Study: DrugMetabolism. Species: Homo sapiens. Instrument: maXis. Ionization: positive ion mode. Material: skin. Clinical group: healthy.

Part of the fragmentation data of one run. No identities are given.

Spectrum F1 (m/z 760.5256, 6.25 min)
87.041, 39
99.077, 19
101.092, 14
108.082, 56
115.073, 31
117.088, 80
137.104, 43
157.122, 22
166.127, 28
175.132, 100
195.148, 15
204.154, 29
224.170, 12
233.174, 83
262.196, 45
291.216, 35
309.227, 10
320.238, 14
349.259, 9
425.303, 10
483.353, 10
657.482, 9

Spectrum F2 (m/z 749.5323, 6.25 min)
87.040, 36
101.094, 24
108.083, 30
115.072, 33
117.087, 82
133.083, 26
137.105, 33
157.120, 42
166.127, 65
175.132, 69
177.115, 19
186.118, 17
204.154, 18
233.173, 65
273.189, 21
349.258, 18
401.285, 23
731.502, 34
745.517, 43
745.844, 100
746.181, 43
746.551, 24

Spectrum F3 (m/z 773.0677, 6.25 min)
115.072, 27
117.088, 70
157.102, 42
157.120, 27
175.131, 45
185.116, 25
186.123, 95
215.145, 82
233.176, 29
244.165, 72
273.188, 82
302.207, 48
331.227, 40
389.252, 48
445.279, 28
447.292, 60
505.333, 44
563.379, 39
621.419, 47
679.458, 34
737.504, 29
771.517, 100

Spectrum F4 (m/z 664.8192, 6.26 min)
87.040, 17
99.077, 20
101.092, 9
108.083, 66
115.072, 21
117.088, 100
118.090, 13
133.085, 6
137.103, 19
157.120, 24
166.126, 33
175.131, 77
195.146, 13
204.153, 18
231.157, 7
233.174, 41
262.194, 7
291.219, 15
349.263, 11
357.256, 9
367.270, 10
425.318, 11

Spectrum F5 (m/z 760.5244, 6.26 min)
87.041, 29
99.077, 26
101.091, 18
108.083, 51
115.072, 33
117.088, 57
137.104, 47
157.121, 32
159.138, 12
166.128, 35
175.132, 100
195.147, 21
200.120, 15
204.153, 44
233.175, 93
262.195, 37
291.217, 40
309.226, 12
349.262, 12
367.270, 12
475.288, 10
483.353, 10

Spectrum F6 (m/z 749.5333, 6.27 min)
87.040, 54
99.076, 65
101.092, 28
108.082, 37
115.070, 31
117.088, 43
137.105, 45
157.111, 23
166.127, 26
175.131, 100
204.157, 35
215.146, 24
224.172, 22
233.172, 45
291.218, 30
401.286, 22
445.314, 31
731.506, 30
745.514, 61
745.840, 92
746.178, 50
746.520, 37

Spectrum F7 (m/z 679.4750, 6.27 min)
115.071, 7
117.089, 7
186.121, 5
206.138, 7
215.145, 8
247.832, 6
267.176, 7
305.873, 5
322.195, 5
337.106, 36
338.108, 7
365.136, 100
366.138, 16
389.254, 12
409.267, 5
409.761, 5
438.286, 8
447.304, 7
467.311, 12
467.814, 7
496.838, 9
525.353, 6

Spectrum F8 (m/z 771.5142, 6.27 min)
99.077, 19
117.089, 51
157.104, 18
175.132, 52
185.114, 27
186.123, 89
215.145, 46
233.175, 24
244.165, 37
273.186, 36
302.209, 43
389.250, 27
447.293, 34
505.339, 27
563.379, 20
621.416, 26
679.460, 23
737.503, 24
767.505, 35
768.510, 40
769.536, 21
771.515, 100

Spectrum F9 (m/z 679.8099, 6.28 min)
87.041, 8
117.088, 14
175.131, 13
233.171, 11
244.164, 8
247.827, 13
267.177, 11
273.189, 7
305.871, 8
337.106, 49
338.112, 9
351.222, 7
365.135, 100
366.141, 28
389.253, 7
409.265, 8
409.760, 8
438.289, 15
438.793, 7
447.300, 8
496.331, 7
677.446, 6

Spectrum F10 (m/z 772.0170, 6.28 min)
99.077, 17
101.091, 15
117.087, 47
157.100, 31
175.131, 37
185.115, 27
186.122, 56
215.146, 33
233.173, 22
244.166, 31
273.186, 36
302.209, 22
389.250, 20
447.292, 25
503.317, 16
505.331, 24
563.372, 20
621.420, 21
679.461, 22
737.500, 15
768.510, 31
772.016, 100

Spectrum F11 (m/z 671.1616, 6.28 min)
87.040, 25
99.077, 26
101.093, 22
108.082, 82
115.070, 22
117.088, 100
137.105, 59
157.123, 41
166.126, 56
175.132, 77
177.119, 24
186.123, 45
195.147, 64
195.802, 39
233.176, 66
273.188, 46
291.219, 27
389.249, 28
447.291, 43
505.333, 38
563.371, 23
621.417, 23

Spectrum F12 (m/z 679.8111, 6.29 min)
108.088, 6
117.087, 15
157.122, 6
175.131, 12
186.125, 11
204.153, 6
233.175, 11
244.161, 9
247.833, 19
248.169, 7
267.176, 10
337.105, 46
338.111, 13
342.221, 7
365.137, 100
366.141, 13
380.243, 8
389.247, 8
409.270, 8
467.312, 16
496.322, 7
496.829, 7

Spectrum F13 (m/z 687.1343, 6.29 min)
97.060, 9
99.077, 15
108.084, 19
117.087, 32
137.108, 9
175.128, 30
213.117, 12
215.147, 9
229.212, 12
233.179, 14
247.834, 13
273.237, 10
283.266, 13
291.215, 16
409.262, 9
447.284, 9
563.371, 14
603.427, 9
683.495, 11
685.443, 42
685.518, 15
687.138, 100

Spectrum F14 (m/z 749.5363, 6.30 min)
87.040, 77
89.056, 27
99.076, 34
101.093, 28
108.082, 63
115.075, 46
117.088, 98
137.101, 38
166.126, 70
175.131, 65
204.159, 25
233.175, 48
291.215, 26
309.228, 28
621.419, 29
731.497, 44
745.511, 93
745.836, 100
746.186, 73
746.470, 29
746.519, 29
747.500, 48

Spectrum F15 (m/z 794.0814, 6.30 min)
101.092, 24
108.082, 20
115.072, 37
117.087, 56
137.104, 49
157.118, 29
166.127, 27
173.113, 23
175.133, 100
176.131, 22
233.177, 42
289.207, 22
291.219, 58
320.236, 20
401.289, 31
425.302, 29
445.310, 24
483.355, 28
775.534, 39
776.541, 31
790.562, 23
791.568, 39

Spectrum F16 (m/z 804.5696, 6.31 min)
99.078, 27
101.092, 24
115.071, 27
117.087, 69
157.120, 44
175.131, 79
185.115, 27
186.125, 73
215.146, 77
233.176, 32
244.168, 100
273.183, 91
302.209, 44
331.228, 54
387.244, 25
389.251, 56
445.278, 37
447.297, 34
505.335, 37
563.377, 46
795.539, 25
801.055, 24

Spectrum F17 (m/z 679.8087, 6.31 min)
99.074, 6
108.085, 8
117.089, 11
175.134, 9
186.124, 9
233.172, 8
244.163, 9
267.178, 7
331.208, 7
337.107, 40
338.106, 6
365.136, 100
366.135, 14
380.252, 8
409.267, 8
438.288, 9
438.791, 8
447.294, 8
467.307, 13
467.816, 8
554.372, 7
621.417, 8

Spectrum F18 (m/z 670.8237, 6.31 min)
87.040, 42
99.076, 25
101.094, 26
108.083, 69
115.074, 28
117.089, 100
137.106, 71
157.104, 28
157.117, 41
166.127, 77
175.129, 60
186.122, 29
195.146, 45
195.802, 29
215.148, 44
233.176, 51
291.216, 33
389.250, 22
447.293, 47
505.337, 22
621.416, 26
668.549, 33

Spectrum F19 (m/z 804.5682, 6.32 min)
99.077, 51
101.091, 44
115.071, 40
117.088, 84
137.105, 28
175.134, 50
185.115, 42
186.123, 81
215.143, 100
233.175, 64
244.165, 67
273.186, 73
291.218, 28
302.208, 40
389.258, 45
445.274, 39
447.294, 68
505.337, 55
563.382, 39
621.422, 33
679.463, 29
795.535, 34

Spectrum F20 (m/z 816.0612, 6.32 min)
87.040, 3
99.076, 5
117.086, 2
157.107, 3
175.133, 2
186.121, 4
233.174, 3
331.228, 2
337.106, 3
505.331, 3
635.583, 3
652.586, 6
653.589, 3
811.533, 3
812.532, 20
813.078, 2
813.543, 7
813.572, 7
813.647, 6
814.083, 3
814.551, 29
816.060, 100

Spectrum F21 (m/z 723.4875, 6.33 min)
87.040, 17
99.077, 11
108.083, 33
115.073, 30
117.088, 62
137.104, 22
157.122, 13
166.124, 13
175.132, 58
231.157, 11
233.174, 52
291.217, 18
439.204, 13
495.271, 27
551.327, 25
607.391, 40
608.396, 14
663.454, 100
664.457, 49
665.464, 12
685.433, 20
723.478, 59

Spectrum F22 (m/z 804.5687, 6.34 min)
81.027, 29
99.077, 42
115.073, 51
117.088, 69
175.130, 63
185.115, 51
186.125, 63
215.144, 100
233.174, 44
244.167, 68
273.184, 63
291.216, 36
302.209, 29
331.230, 29
389.257, 43
445.280, 31
447.297, 46
505.340, 42
563.377, 57
621.417, 53
679.461, 40
737.503, 36

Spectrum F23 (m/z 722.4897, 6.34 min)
87.039, 12
99.076, 9
108.083, 23
115.072, 19
117.088, 55
137.104, 18
157.120, 10
166.127, 10
175.132, 43
204.153, 8
233.173, 29
291.216, 15
439.204, 10
495.268, 23
551.330, 32
552.329, 10
607.391, 40
608.392, 14
663.455, 100
664.456, 57
665.457, 13
685.443, 12

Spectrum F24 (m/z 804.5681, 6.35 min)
81.027, 29
99.077, 31
115.072, 37
117.088, 69
157.119, 44
175.132, 62
185.117, 35
186.123, 100
215.144, 86
233.175, 49
243.157, 33
244.166, 88
273.186, 98
302.207, 67
331.228, 55
389.256, 31
447.295, 57
505.334, 43
563.379, 38
621.424, 34
679.460, 38
737.502, 33

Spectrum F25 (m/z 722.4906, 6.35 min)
101.091, 10
108.083, 17
115.071, 11
117.088, 54
157.121, 11
166.127, 15
175.132, 34
195.148, 8
233.174, 31
291.216, 12
349.259, 9
383.141, 9
439.204, 14
495.269, 28
551.329, 36
552.333, 16
607.392, 59
608.394, 19
663.452, 100
664.460, 59
665.463, 9
685.438, 17

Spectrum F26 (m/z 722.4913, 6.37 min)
99.077, 9
101.094, 7
108.082, 14
115.071, 8
117.088, 28
137.104, 12
157.121, 8
166.127, 8
175.131, 23
233.176, 20
291.215, 7
439.203, 11
495.266, 18
496.271, 6
551.328, 28
552.332, 10
607.392, 43
608.394, 18
663.453, 100
664.456, 41
665.461, 9
685.436, 11

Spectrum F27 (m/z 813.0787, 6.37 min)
117.090, 25
175.132, 16
176.132, 11
186.125, 16
215.149, 12
244.166, 13
331.235, 9
331.730, 11
360.244, 11
447.296, 24
505.324, 10
563.394, 9
564.386, 9
634.577, 12
652.583, 19
653.595, 11
679.452, 10
795.527, 11
808.211, 9
811.466, 11
811.527, 100
813.083, 62

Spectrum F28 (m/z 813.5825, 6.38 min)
101.092, 12
117.088, 20
157.121, 10
175.130, 13
186.121, 18
206.144, 11
233.173, 14
331.235, 14
389.258, 16
447.292, 13
505.333, 29
563.375, 13
621.421, 10
634.571, 12
652.578, 10
663.455, 10
679.465, 16
737.497, 15
795.550, 11
811.533, 100
812.082, 19
813.585, 57

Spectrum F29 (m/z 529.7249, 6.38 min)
87.040, 23
99.076, 35
101.096, 9
108.083, 100
115.073, 33
117.088, 85
125.130, 10
133.082, 8
135.115, 12
137.104, 41
157.120, 12
159.136, 9
166.126, 25
175.131, 61
215.160, 12
224.169, 12
233.172, 25
234.181, 12
291.206, 10
367.266, 8
425.303, 11
427.322, 9

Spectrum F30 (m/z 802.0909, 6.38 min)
99.077, 38
115.072, 35
117.088, 72
157.102, 37
157.121, 38
175.131, 58
186.123, 100
215.145, 80
233.175, 51
244.167, 89
273.187, 94
302.209, 74
331.229, 38
389.254, 45
447.294, 54
505.337, 59
563.377, 61
621.419, 52
679.460, 53
737.504, 48
795.544, 28
800.534, 66

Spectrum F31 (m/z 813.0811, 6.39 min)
115.073, 15
117.087, 14
175.129, 26
186.122, 13
215.146, 20
244.164, 13
273.185, 10
302.711, 9
331.231, 10
447.302, 19
505.338, 18
563.384, 17
621.416, 12
634.580, 10
652.583, 19
653.594, 11
679.463, 16
737.502, 20
795.544, 11
809.605, 11
811.533, 100
813.082, 91

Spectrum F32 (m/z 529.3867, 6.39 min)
87.039, 26
99.079, 13
101.095, 13
108.082, 100
115.072, 30
117.088, 79
118.089, 11
137.104, 44
157.121, 26
166.126, 14
173.102, 9
175.131, 79
176.136, 7
195.143, 10
232.159, 9
233.176, 38
309.228, 7
349.257, 7
367.267, 23
509.468, 8
510.491, 7
527.424, 11

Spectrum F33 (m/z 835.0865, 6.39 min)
99.078, 34
101.091, 42
115.108, 41
117.086, 55
157.121, 36
175.130, 80
186.125, 100
215.145, 71
233.176, 74
244.163, 54
273.186, 81
283.264, 50
302.208, 76
360.248, 49
389.255, 66
447.291, 46
505.335, 80
563.378, 56
621.416, 42
679.462, 38
737.509, 47
819.556, 34

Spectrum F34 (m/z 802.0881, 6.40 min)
81.027, 27
99.077, 38
115.073, 38
117.087, 49
157.120, 32
175.132, 68
186.124, 100
215.145, 78
233.176, 48
244.166, 79
273.188, 62
302.206, 43
331.226, 33
389.252, 58
447.295, 65
505.337, 54
563.377, 52
621.415, 41
679.462, 52
737.503, 38
795.543, 33
800.537, 93

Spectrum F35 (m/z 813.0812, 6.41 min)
175.131, 14
186.122, 11
215.142, 9
233.169, 10
273.189, 18
302.205, 14
331.230, 9
387.236, 9
389.250, 9
447.312, 10
505.331, 9
563.368, 10
621.415, 14
652.594, 28
653.595, 13
679.456, 12
795.556, 10
805.083, 15
809.579, 9
810.608, 10
811.533, 100
813.081, 76

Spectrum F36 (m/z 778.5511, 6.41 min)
87.041, 70
101.091, 43
108.082, 34
115.073, 17
117.088, 100
157.120, 28
166.127, 27
175.128, 78
195.145, 25
204.153, 35
233.175, 73
244.166, 29
262.198, 40
291.213, 35
311.233, 21
349.264, 20
495.264, 17
663.459, 26
774.582, 19
775.467, 17
775.537, 72
776.537, 62

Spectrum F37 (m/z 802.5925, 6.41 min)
115.073, 31
117.088, 82
157.101, 57
157.120, 46
175.132, 64
186.123, 100
215.144, 66
233.177, 35
244.166, 80
273.187, 88
302.209, 54
331.226, 32
389.255, 65
447.293, 67
505.335, 65
563.377, 56
621.416, 60
679.461, 58
737.501, 46
795.542, 40
800.536, 90
801.037, 88

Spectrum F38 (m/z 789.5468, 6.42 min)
87.040, 23
99.077, 19
101.092, 29
108.082, 35
115.071, 31
117.088, 54
124.083, 12
137.104, 38
157.120, 22
159.136, 17
166.127, 34
173.115, 11
175.132, 100
195.149, 20
204.153, 47
233.175, 90
262.195, 46
291.217, 38
320.238, 12
349.260, 15
425.313, 13
541.390, 11

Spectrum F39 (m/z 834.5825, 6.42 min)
115.108, 38
117.088, 91
157.103, 55
157.119, 44
173.076, 33
173.155, 80
175.133, 58
185.137, 34
214.155, 45
215.142, 38
233.174, 93
244.166, 90
273.188, 100
283.263, 42
301.213, 47
302.205, 33
360.253, 43
389.273, 44
447.294, 54
563.381, 37
621.417, 54
831.554, 33

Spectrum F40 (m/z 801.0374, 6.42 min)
101.093, 30
117.088, 82
157.102, 39
175.132, 69
186.123, 91
215.145, 100
233.174, 56
244.165, 88
273.186, 83
302.208, 60
331.217, 27
389.254, 45
447.292, 67
505.334, 67
563.373, 49
621.417, 50
679.459, 46
737.498, 41
795.541, 42
797.518, 90
798.515, 50
801.036, 73

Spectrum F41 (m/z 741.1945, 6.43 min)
99.077, 38
108.083, 24
115.072, 28
117.088, 94
166.124, 33
167.052, 23
175.132, 73
233.174, 38
239.094, 26
291.218, 26
299.063, 100
300.061, 38
355.067, 30
359.030, 26
429.093, 64
503.108, 59
504.103, 32
505.111, 24
737.527, 24
737.595, 71
738.590, 72
739.578, 25

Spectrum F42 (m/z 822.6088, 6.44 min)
99.078, 16
108.086, 31
115.073, 53
115.108, 54
117.088, 100
137.106, 25
157.118, 17
166.127, 36
173.153, 47
175.131, 76
204.162, 22
233.176, 93
262.199, 29
291.219, 71
331.214, 16
349.257, 18
359.216, 18
378.280, 25
407.300, 15
483.345, 19
819.574, 31
820.570, 34

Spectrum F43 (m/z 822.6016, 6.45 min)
87.041, 13
99.077, 22
101.092, 14
108.081, 20
115.072, 33
115.109, 31
117.088, 100
137.104, 21
159.136, 15
166.126, 16
173.151, 27
175.131, 94
195.147, 13
204.153, 30
233.174, 91
262.198, 33
291.218, 57
349.259, 26
425.314, 13
465.354, 15
819.559, 20
820.557, 13

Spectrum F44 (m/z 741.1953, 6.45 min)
99.076, 31
108.084, 34
115.073, 26
117.087, 84
175.133, 56
233.177, 28
262.255, 59
263.256, 25
291.217, 25
299.063, 100
355.072, 25
438.287, 29
467.306, 30
503.110, 33
544.507, 51
562.520, 59
563.523, 39
724.578, 43
737.505, 25
737.594, 48
738.594, 64
739.602, 34

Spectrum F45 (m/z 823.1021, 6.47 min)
87.040, 23
99.075, 36
101.094, 23
108.082, 32
115.070, 19
115.107, 24
117.087, 100
137.104, 19
157.119, 33
173.116, 18
173.152, 48
175.131, 93
195.146, 19
204.153, 19
233.174, 72
262.197, 14
291.217, 27
349.259, 21
367.273, 16
425.305, 14
819.564, 17
820.562, 25

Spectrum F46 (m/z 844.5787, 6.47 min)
81.030, 5
87.039, 4
117.088, 12
173.155, 5
186.124, 7
273.193, 5
357.279, 4
489.340, 7
505.320, 8
737.490, 4
840.530, 6
840.634, 6
841.104, 12
841.543, 56
841.660, 9
841.899, 5
842.100, 8
842.167, 4
842.547, 30
842.959, 4
843.073, 5
844.581, 100

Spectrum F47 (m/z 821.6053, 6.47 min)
87.038, 18
99.077, 21
101.092, 14
108.084, 31
115.072, 35
117.088, 85
137.103, 20
157.120, 18
166.126, 36
173.148, 19
175.133, 100
195.147, 12
204.153, 26
233.175, 77
262.195, 11
291.217, 31
291.721, 15
309.226, 14
309.274, 11
349.258, 16
407.296, 12
817.567, 15

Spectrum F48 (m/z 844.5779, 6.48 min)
87.040, 2
115.073, 3
175.135, 3
186.123, 2
233.173, 3
302.200, 2
389.254, 3
563.381, 2
679.468, 3
834.586, 2
840.664, 5
841.084, 2
841.451, 2
841.542, 23
841.604, 7
841.663, 5
841.915, 2
842.104, 9
842.245, 2
842.554, 11
843.073, 3
844.583, 100

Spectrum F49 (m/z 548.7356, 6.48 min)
99.075, 43
108.082, 70
117.088, 100
118.095, 21
131.097, 13
137.101, 24
137.120, 21
157.118, 25
175.130, 34
176.137, 14
221.140, 18
233.168, 14
248.117, 14
279.265, 19
291.211, 16
296.330, 14
337.104, 22
494.000, 12
497.806, 18
505.339, 13
529.382, 14
546.402, 18

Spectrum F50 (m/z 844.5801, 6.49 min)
99.069, 2
117.088, 4
157.119, 2
175.132, 2
186.122, 3
233.174, 3
244.161, 2
291.215, 3
302.204, 1
505.329, 2
563.389, 2
679.460, 2
737.510, 2
840.662, 4
841.096, 3
841.540, 17
841.672, 2
841.911, 5
842.097, 9
842.550, 7
842.599, 9
844.579, 100

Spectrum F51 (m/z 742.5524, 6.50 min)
87.040, 16
99.077, 22
108.082, 25
116.079, 16
117.088, 100
137.105, 54
166.126, 25
175.133, 72
204.157, 18
233.174, 39
262.254, 94
280.262, 23
532.511, 24
544.510, 50
545.515, 31
562.520, 80
563.523, 39
724.576, 77
725.582, 58
738.578, 14
739.565, 20
739.609, 21

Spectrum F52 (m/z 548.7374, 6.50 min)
99.075, 17
108.082, 100
115.072, 21
117.088, 83
118.092, 5
133.080, 5
137.104, 29
157.120, 7
166.130, 9
175.131, 37
176.133, 11
195.110, 6
195.153, 7
204.153, 6
233.175, 28
252.819, 6
262.255, 6
291.215, 11
337.104, 10
367.266, 8
415.390, 7
483.376, 6

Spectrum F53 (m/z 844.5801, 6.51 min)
87.040, 1
99.076, 2
101.093, 1
115.072, 2
157.106, 1
157.118, 1
175.135, 3
233.176, 2
505.335, 2
563.380, 2
621.420, 2
679.457, 1
737.502, 2
795.540, 2
840.670, 2
841.107, 5
841.542, 11
841.600, 4
841.660, 3
842.109, 12
842.600, 10
844.580, 100

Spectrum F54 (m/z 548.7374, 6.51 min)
87.040, 19
99.076, 11
108.084, 60
115.072, 23
117.087, 100
137.104, 42
146.107, 8
157.122, 31
159.136, 7
166.127, 37
175.130, 60
176.136, 13
233.174, 27
262.199, 8
291.215, 12
299.358, 7
309.224, 7
337.101, 12
338.120, 9
367.270, 23
425.318, 8
534.521, 7

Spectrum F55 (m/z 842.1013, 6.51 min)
99.077, 12
117.089, 17
157.105, 13
157.120, 17
175.133, 21
186.122, 8
204.153, 10
244.163, 12
264.182, 8
273.187, 17
331.221, 16
349.258, 9
389.252, 12
447.291, 16
505.335, 15
563.373, 9
679.459, 16
737.504, 15
795.545, 11
839.571, 7
839.657, 100
842.095, 36

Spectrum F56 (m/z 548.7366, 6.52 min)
87.041, 22
97.067, 5
99.077, 15
108.082, 75
115.074, 21
117.088, 100
118.091, 11
137.105, 48
157.118, 10
166.127, 29
175.130, 45
176.134, 10
233.174, 26
262.251, 5
291.214, 8
337.103, 12
349.257, 5
367.271, 8
425.310, 6
425.346, 5
483.351, 7
541.397, 6

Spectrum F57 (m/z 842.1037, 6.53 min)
99.078, 13
101.095, 11
115.075, 12
117.088, 32
157.121, 12
175.135, 14
186.124, 13
215.145, 16
233.174, 25
243.154, 12
244.170, 12
273.183, 9
302.709, 11
447.295, 12
505.332, 13
563.373, 23
621.423, 18
679.461, 14
737.500, 10
795.552, 10
839.656, 100
842.108, 62

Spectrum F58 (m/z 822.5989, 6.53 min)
87.040, 18
99.077, 22
101.092, 22
108.084, 33
115.072, 31
117.088, 64
137.104, 37
157.121, 30
159.137, 14
166.126, 30
175.132, 100
176.135, 12
195.147, 22
204.153, 42
224.170, 10
233.175, 94
262.196, 47
291.217, 49
320.239, 11
349.259, 22
367.270, 11
425.310, 12

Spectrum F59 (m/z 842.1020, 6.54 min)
101.096, 11
108.083, 14
117.090, 22
157.120, 33
159.133, 12
175.132, 26
215.146, 11
233.174, 20
291.221, 12
302.207, 18
389.251, 24
447.294, 16
503.316, 12
505.349, 12
621.406, 11
622.428, 11
679.461, 14
737.496, 21
795.553, 12
833.593, 11
839.657, 100
842.103, 65

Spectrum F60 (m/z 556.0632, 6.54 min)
81.028, 48
99.078, 33
108.082, 57
115.075, 27
117.087, 45
137.105, 100
157.119, 45
166.127, 94
175.133, 69
186.122, 35
195.148, 33
195.804, 49
215.149, 23
224.170, 27
233.174, 62
244.165, 21
331.203, 20
389.249, 31
447.293, 34
505.333, 39
552.634, 29
553.428, 21

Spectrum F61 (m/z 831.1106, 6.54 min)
99.077, 31
101.092, 40
117.088, 76
157.103, 29
157.120, 46
175.132, 71
186.123, 87
215.144, 100
233.175, 40
244.165, 73
273.187, 92
302.209, 64
331.227, 44
389.250, 39
447.297, 55
505.335, 56
563.376, 41
621.421, 64
679.460, 47
737.503, 48
795.546, 41
829.558, 75

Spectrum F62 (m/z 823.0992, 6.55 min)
87.040, 14
99.077, 22
101.093, 25
108.082, 40
115.072, 33
117.088, 73
137.104, 46
157.120, 26
159.136, 16
166.126, 38
175.132, 97
176.135, 10
195.148, 21
204.153, 44
233.174, 100
262.196, 42
291.217, 54
291.720, 11
320.239, 15
349.258, 22
425.312, 13
657.481, 11

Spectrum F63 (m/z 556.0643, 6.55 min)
81.026, 17
87.040, 26
99.074, 15
101.092, 18
108.083, 100
115.073, 41
117.089, 56
137.107, 36
157.103, 25
166.125, 27
175.129, 53
186.134, 15
195.806, 28
204.156, 26
215.146, 37
233.172, 27
279.227, 29
389.251, 16
447.299, 25
505.337, 31
553.440, 17
554.515, 17
